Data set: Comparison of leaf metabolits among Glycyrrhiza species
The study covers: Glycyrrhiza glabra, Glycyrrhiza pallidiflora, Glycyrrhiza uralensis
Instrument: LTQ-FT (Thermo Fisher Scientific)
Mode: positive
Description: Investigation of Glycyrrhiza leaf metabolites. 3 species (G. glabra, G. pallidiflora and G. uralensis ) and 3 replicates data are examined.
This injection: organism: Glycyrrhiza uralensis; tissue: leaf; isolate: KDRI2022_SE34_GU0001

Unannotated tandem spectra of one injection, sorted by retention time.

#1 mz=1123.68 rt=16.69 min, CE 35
863.45 (3), 898.57 (2), 948.64 (2), 994.60 (8), 1037.64 (4), 1061.69 (1), 1065.63 (100), 1066.69 (3), 1095.65 (3), 1105.66 (25)

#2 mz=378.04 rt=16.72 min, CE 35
310.01 (100)

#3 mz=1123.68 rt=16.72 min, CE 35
863.49 (3), 898.55 (2), 948.59 (1), 994.57 (7), 1037.62 (4), 1061.66 (2), 1065.63 (100), 1066.70 (3), 1095.71 (3), 1105.66 (25)

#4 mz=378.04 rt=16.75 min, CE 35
309.95 (100)

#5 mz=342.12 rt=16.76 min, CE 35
180.06 (100), 210.19 (2), 274.04 (1)

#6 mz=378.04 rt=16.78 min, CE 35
309.98 (100)

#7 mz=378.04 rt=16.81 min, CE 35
309.98 (100)

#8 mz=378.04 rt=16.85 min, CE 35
309.96 (100)

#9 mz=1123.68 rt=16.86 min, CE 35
863.63 (2), 898.61 (2), 948.69 (1), 994.61 (8), 1037.63 (4), 1061.71 (2), 1065.62 (100), 1066.66 (3), 1095.65 (3), 1105.66 (24)

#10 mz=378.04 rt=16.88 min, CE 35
309.95 (100)

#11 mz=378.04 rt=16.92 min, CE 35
309.95 (100)

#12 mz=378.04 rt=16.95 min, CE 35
309.98 (100)
